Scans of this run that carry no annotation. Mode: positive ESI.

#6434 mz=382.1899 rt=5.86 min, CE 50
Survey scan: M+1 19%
large, >20%:
50.9784 59.9733 118.0866 122.0710 263.7443

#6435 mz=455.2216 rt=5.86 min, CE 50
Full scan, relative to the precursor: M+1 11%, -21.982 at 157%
large, >20%:
140.0682
small, <20%:
94.1319 364.0568 395.1201

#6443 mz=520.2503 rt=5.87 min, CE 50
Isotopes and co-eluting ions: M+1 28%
large, >20%:
61.0077 70.8873 84.0445 259.9195 467.1322

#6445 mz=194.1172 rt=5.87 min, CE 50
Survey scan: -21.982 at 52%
large, >20%:
58.0651 107.0495 135.0438 194.1177
small, <20%:
123.9422

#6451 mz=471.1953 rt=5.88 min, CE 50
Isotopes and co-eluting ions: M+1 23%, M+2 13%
large, >20%:
72.4568 78.8878 116.4990 156.0421 189.2504 254.8678

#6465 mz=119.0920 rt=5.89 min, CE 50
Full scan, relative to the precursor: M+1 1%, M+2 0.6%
large, >20%:
119.0897
small, <20%:
58.0650 59.0685 59.0729 60.0762

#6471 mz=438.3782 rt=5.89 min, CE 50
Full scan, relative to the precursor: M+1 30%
large, >20%:
53.3961 104.8797 160.5386 166.3501 251.5540

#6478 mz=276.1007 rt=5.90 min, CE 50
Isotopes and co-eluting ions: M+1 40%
large, >20%:
58.0654 141.0122 200.0854

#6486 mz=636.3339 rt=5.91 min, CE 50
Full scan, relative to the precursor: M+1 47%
large, >20%:
98.0962 220.1090 235.1543 307.9081 375.2036 489.6646

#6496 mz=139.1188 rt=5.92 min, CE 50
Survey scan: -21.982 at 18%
large, >20%:
92.1100
small, <20%:
47.0533 74.0866 121.0398

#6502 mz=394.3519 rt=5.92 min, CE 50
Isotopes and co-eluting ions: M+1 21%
large, >20%:
66.0285 89.9052 91.0662 243.1007 335.6577

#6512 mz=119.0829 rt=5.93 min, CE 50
large, >20%:
58.0650 59.0685 59.0729 60.0762

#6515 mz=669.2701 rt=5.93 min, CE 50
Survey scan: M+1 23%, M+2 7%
large, >20%:
121.9133 316.2335 450.0754 527.0367

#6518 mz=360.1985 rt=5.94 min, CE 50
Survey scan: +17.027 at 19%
large, >20%:
68.9586 91.0543 125.9059 176.8338

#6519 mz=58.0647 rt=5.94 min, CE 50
large, >20%:
43.0178
small, <20%:
42.0338 44.6194 55.6447

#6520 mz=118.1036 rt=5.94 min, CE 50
large, >20%:
58.0650 59.0729

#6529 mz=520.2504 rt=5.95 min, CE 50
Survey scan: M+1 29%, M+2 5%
large, >20%:
84.0446 130.8908 133.0711 265.2401

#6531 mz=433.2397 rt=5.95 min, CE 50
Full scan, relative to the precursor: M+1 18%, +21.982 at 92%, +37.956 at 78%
large, >20%:
59.9678 97.8836 118.0864 157.9618 159.9124

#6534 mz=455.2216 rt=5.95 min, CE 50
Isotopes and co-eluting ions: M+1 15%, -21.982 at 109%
large, >20%:
140.0682
small, <20%:
74.0965 116.4482 199.1265

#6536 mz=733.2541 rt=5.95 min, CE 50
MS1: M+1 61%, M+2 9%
large, >20%:
497.1439 498.1497 557.1639 616.1747
small, <20%:
89.0709 483.1275

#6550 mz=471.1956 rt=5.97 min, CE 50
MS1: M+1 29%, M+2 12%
large, >20%:
63.1811 85.5306 130.9144 156.0423

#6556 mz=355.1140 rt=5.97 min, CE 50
large, >20%:
70.5959 94.2626 111.7741 139.2338 202.5504 213.9772 223.5419 308.1650

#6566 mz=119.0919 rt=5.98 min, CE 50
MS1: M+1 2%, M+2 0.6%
large, >20%:
119.0898
small, <20%:
58.0651 59.0685 59.0729 60.0762

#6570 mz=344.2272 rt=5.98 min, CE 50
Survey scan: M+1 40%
large, >20%:
53.5346 55.1785 57.3346 94.6615 94.7253 94.7630 102.5034 103.2526 132.6514 325.0396

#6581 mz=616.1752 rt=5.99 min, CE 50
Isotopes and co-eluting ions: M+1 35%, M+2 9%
large, >20%:
497.1420 498.1501 557.1629 616.1760
small, <20%:
220.0278 408.1258 468.1003 470.1120 471.1303 481.1084 482.1187 483.1243 557.2750

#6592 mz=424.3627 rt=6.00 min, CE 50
large, >20%:
81.0694 89.0599 100.9455 124.9977 337.9799 338.0325

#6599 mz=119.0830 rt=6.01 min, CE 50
large, >20%:
58.0650 59.0685 59.0729 60.0762
small, <20%:
60.0704

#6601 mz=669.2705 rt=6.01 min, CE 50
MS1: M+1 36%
large, >20%:
71.1051 217.7884 354.1155 395.0218

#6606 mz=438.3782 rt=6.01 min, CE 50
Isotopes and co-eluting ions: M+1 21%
large, >20%:
52.0424 55.4710 89.0601 91.5102 114.2571 135.5289 189.2161

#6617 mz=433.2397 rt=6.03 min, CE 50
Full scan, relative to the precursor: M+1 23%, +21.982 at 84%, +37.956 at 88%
large, >20%:
68.3219 118.0863 158.1535 373.6460

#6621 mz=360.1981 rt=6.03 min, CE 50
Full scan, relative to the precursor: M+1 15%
large, >20%:
59.9020 84.0443 91.0541 102.8520 165.9279

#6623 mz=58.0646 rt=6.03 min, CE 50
large, >20%:
43.0178
small, <20%:
41.2531 42.0339 47.7823 55.0286

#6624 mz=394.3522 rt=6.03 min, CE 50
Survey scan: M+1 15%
large, >20%:
75.4899 76.5308 92.5753 116.0067 169.6223 190.5832 207.7812 229.8429 245.5218 352.5796

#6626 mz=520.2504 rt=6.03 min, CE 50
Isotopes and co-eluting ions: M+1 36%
large, >20%:
55.5819 70.8662 104.8846 137.7388 145.8479 159.2442 182.5292

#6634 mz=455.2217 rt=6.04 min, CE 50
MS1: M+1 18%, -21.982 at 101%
large, >20%:
140.0683
small, <20%:
52.9324 74.0966 276.0241

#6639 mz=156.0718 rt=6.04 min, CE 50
large, >20%:
60.0565 63.0173 109.0631 138.0486
small, <20%:
45.9515 74.0965 107.0659 112.0521 130.0630

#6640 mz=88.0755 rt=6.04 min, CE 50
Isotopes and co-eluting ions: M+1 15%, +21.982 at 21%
large, >20%:
70.0654 88.0754
small, <20%:
43.0178

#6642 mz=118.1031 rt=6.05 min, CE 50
large, >20%:
58.0650 59.0729

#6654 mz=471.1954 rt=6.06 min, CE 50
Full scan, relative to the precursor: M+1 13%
large, >20%:
52.9107 54.0257 156.0425 302.7082

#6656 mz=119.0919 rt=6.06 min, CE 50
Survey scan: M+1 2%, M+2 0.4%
large, >20%:
119.0897
small, <20%:
58.0650 59.0685 59.0729 60.0762

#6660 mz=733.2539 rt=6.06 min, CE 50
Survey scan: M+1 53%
large, >20%:
497.1462 498.1476 557.1631 616.1754
small, <20%:
483.1265 497.2253 633.2092

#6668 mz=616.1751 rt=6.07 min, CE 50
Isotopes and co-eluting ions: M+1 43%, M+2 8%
large, >20%:
497.1414 498.1495 557.1621 616.1756
small, <20%:
103.9216 164.2056 467.0901 468.0994 481.1131 482.1157 483.1250 484.1319 496.1348 498.0559

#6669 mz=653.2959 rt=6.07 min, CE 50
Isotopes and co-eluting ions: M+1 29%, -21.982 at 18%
large, >20%:
338.1425
small, <20%:
119.8882 132.8571 181.0313 629.3795

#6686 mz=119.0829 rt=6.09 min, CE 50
large, >20%:
58.0650 59.0685 59.0729 60.0762

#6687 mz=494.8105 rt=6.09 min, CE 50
large, >20%:
150.0576 168.0919 191.0028 461.8399

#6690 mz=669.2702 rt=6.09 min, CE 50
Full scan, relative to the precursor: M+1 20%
large, >20%:
71.0763 132.0309 153.0480 168.1843 185.0531 209.8332 273.2402 291.8059 339.7739 413.4738 462.0032 470.4721 470.9843 512.1801 562.1207 578.1619 623.6501 637.6614

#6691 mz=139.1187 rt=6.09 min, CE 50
large, >20%:
92.1100 139.1227
small, <20%:
74.0867 98.0966 114.9706

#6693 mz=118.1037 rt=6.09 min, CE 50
large, >20%:
58.0650 59.0728

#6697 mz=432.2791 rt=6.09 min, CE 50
large, >20%:
53.9414 55.4628 97.2250 119.0124

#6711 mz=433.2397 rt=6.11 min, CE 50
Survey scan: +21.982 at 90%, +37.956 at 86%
large, >20%:
52.2005 77.8064 100.4449 131.5401 142.4498 213.1890 349.0130

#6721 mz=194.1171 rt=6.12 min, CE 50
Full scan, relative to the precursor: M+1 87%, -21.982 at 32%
large, >20%:
58.0650 107.0494 135.0440 194.1178
small, <20%:
164.0345

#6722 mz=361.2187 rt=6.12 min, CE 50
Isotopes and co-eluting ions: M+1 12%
large, >20%:
57.0193 84.0442 98.0684 171.0748

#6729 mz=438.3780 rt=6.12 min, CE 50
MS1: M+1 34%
large, >20%:
61.7050 89.0599 154.9432 288.0307

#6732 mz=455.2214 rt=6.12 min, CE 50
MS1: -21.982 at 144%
large, >20%:
54.1344 57.7966 61.2164 81.7005 286.4828

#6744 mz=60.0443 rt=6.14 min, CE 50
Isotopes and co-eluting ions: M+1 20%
large, >20%:
43.0178 60.0443
small, <20%:
42.0338 43.0290

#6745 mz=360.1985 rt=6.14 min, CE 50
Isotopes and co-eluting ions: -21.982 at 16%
large, >20%:
58.0651 91.0542 192.1746 290.8480

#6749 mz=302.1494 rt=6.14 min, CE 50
large, >20%:
62.3442 70.0651 102.4332 117.1871

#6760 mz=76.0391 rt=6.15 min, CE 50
large, >20%:
47.0370 76.0397

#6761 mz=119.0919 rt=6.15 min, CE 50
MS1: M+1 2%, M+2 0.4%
large, >20%:
119.0898
small, <20%:
58.0650 59.0685 59.0729 60.0762

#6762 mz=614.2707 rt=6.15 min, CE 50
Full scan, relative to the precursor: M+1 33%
large, >20%:
417.4615 465.8805 495.1453 496.1579 555.1714

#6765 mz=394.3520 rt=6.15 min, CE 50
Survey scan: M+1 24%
large, >20%:
67.8593 103.4757 178.7700 196.5390 200.9735 209.4949 261.7132 323.3853

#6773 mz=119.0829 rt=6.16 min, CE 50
large, >20%:
58.0650 59.0685 59.0729 60.0762

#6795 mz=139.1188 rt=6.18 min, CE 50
large, >20%:
92.1099 121.0398
small, <20%:
70.9869 98.0964

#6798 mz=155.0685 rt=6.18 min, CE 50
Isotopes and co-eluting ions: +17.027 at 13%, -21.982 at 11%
large, >20%:
59.0533 59.0593 60.0566 63.0174 85.9469 108.0595 152.1619

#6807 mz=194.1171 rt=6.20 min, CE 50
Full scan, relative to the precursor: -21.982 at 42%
large, >20%:
58.0651 107.0491 135.0439 194.1172

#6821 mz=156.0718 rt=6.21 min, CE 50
large, >20%:
60.0565 63.0173 109.0632 138.0484
small, <20%:
77.0274 78.0673 89.0548 91.0397 107.0652 156.0719

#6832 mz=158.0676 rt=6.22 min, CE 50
large, >20%:
49.7107 51.2980 60.0566 65.0132 66.6625 111.0594 136.5231 145.7275 150.4990

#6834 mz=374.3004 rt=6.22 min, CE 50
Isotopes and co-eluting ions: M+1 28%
large, >20%:
70.0065 138.5697 143.7319

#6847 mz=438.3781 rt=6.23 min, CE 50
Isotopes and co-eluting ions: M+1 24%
large, >20%:
65.3333 66.6394 102.8678 404.2750

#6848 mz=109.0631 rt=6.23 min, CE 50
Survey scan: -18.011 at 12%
large, >20%:
60.0565 63.0173
small, <20%:
41.8494 72.2055 83.4800

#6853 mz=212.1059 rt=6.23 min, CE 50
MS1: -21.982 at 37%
large, >20%:
58.0651 100.0474 138.1631 168.0691 170.9992

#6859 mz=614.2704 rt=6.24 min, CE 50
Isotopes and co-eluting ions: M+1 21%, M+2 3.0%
large, >20%:
103.9327 107.1069 239.9570 346.2827 414.1566 495.1465 496.1555 555.1678 614.2753

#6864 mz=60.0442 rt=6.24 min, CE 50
large, >20%:
43.0178 43.0290 60.0443
small, <20%:
42.0337

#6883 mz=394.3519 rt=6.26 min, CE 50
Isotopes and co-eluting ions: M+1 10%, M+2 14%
large, >20%:
82.9887 211.0208 294.1686 324.8817 347.7590 352.1327

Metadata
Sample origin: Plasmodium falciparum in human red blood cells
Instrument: Thermo Orbitrap Exploris 240
Health: infected
Material: red blood cells
Strain: PfD7-GFP
Time: 8 h
Treatment: vehicle (DMSO)
This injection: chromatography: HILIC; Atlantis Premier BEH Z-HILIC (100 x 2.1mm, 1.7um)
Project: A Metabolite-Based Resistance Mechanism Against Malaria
